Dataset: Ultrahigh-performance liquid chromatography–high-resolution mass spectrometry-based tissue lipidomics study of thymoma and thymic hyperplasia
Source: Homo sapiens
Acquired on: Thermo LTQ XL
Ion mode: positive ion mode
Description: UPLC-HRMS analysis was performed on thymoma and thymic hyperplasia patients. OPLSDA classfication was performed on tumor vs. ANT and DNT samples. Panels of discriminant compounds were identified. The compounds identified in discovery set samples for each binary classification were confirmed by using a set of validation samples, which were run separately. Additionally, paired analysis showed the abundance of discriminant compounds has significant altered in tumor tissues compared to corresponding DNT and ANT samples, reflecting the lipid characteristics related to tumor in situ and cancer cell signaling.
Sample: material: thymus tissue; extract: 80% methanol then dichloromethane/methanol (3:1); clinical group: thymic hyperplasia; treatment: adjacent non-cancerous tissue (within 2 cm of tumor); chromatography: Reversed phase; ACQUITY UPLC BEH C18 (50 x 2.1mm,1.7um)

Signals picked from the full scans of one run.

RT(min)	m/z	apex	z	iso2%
17.30	272.258	1.7e3	-	-
17.32	114.055	2.7e3	-	-
17.32	193.974	2.2e3	-	-
17.32	121.128	2.1e3	-	-
17.32	792.843	2.0e3	-	-
17.34	966.050	3.9e3	-	-
17.34	926.762	3.1e3	-	-
17.34	795.725	2.9e3	-	-
17.34	171.067	2.3e3	-	-
17.35	229.199	4.9e3	-	-
17.35	384.385	4.2e3	-	-
17.35	881.849	3.2e3	-	-
17.35	186.149	3.0e3	-	-
17.35	113.071	2.7e3	-	-
17.35	312.930	1.6e3	-	-
17.37	800.314	4.2e3	-	-
17.37	241.515	2.9e3	-	-
17.37	211.093	2.4e3	-	-
17.37	172.064	2.4e3	-	-
17.37	171.092	2.1e3	-	-
17.37	434.359	2.1e3	-	-
17.37	712.645	1.5e3	-	-
17.39	385.338	6.6e3	-	-
17.39	899.745	6.4e3	1	-
17.39	857.756	5.5e3	-	-
17.39	873.729	3.1e3	-	-
17.39	959.882	2.8e3	-	-
17.39	483.451	2.6e3	-	-
17.39	132.065	2.5e3	-	-
17.39	314.269	2.2e3	-	-
17.39	298.274	1.6e3	-	-
17.39	190.098	1.5e3	-	-
17.40	898.786	3.2e3	1	-
17.40	488.393	3.0e3	-	-
17.40	472.418	2.4e3	-	-
17.40	984.896	2.0e3	-	-
17.40	122.081	1.7e3	-	-
17.40	119.106	1.7e3	-	-
17.40	137.071	1.5e3	-	-
17.42	956.863	5.3e3	1	-
17.42	925.762	4.4e3	-	-
17.42	824.783	3.6e3	-	-
17.42	135.003	3.5e3	-	-
17.42	430.420	3.1e3	-	-
17.42	656.582	2.7e3	-	-
17.42	429.343	2.7e3	-	-
17.42	835.756	2.3e3	-	-
17.42	124.058	2.2e3	-	-
17.42	230.124	2.1e3	-	-
17.42	158.097	1.9e3	-	-
17.44	151.096	3.1e3	-	-
17.44	401.410	2.4e3	-	-
17.44	128.070	2.3e3	-	-
17.44	146.117	2.3e3	-	-
17.44	216.160	2.1e3	-	-
17.44	296.186	2.0e3	-	-
17.44	271.227	1.9e3	-	-
17.44	322.238	1.9e3	-	-
17.45	384.290	2.9e3	-	-
17.45	838.799	2.8e3	-	-
17.45	159.113	2.4e3	-	-
17.45	492.404	2.2e3	-	-
17.45	645.096	1.8e3	-	-
17.45	103.086	1.7e3	-	-
17.45	215.093	1.6e3	-	-
17.45	284.034	1.4e3	-	-
17.47	429.353	5.8e3	-	-
17.47	303.296	2.8e3	-	-
17.47	305.304	2.7e3	-	-
17.47	506.438	1.8e3	-	-
17.49	918.846	7.5e3	1	-
17.49	338.323	5.8e3	-	-
17.49	443.404	4.3e3	-	-
17.49	105.069	2.5e3	-	-
17.49	522.595	2.4e3	-	-
17.49	434.360	1.7e3	-	-
17.49	340.925	1.6e3	-	-
17.50	429.427	6.3e3	-	-
17.50	709.523	5.3e3	-	-
17.50	836.807	2.9e3	-	-
17.50	384.399	2.8e3	-	-
17.50	198.131	2.6e3	-	-
17.50	371.315	2.5e3	-	-
17.50	201.112	2.4e3	-	-
17.50	780.705	2.2e3	-	-
17.50	180.159	1.9e3	-	-
17.50	863.823	1.7e3	-	-
17.52	310.310	2.5e3	-	-
17.52	213.160	2.1e3	-	-
17.54	197.129	3.2e3	-	-
17.54	237.114	2.4e3	-	-
17.54	234.947	1.8e3	-	-
17.54	200.164	1.8e3	-	-
17.55	458.402	3.5e3	-	-
17.55	265.008	3.1e3	-	-
17.55	136.062	3.1e3	-	-
17.55	472.446	2.1e3	-	-
17.57	200.077	6.8e3	-	-
17.57	319.304	2.8e3	-	-
17.57	354.337	2.7e3	-	-
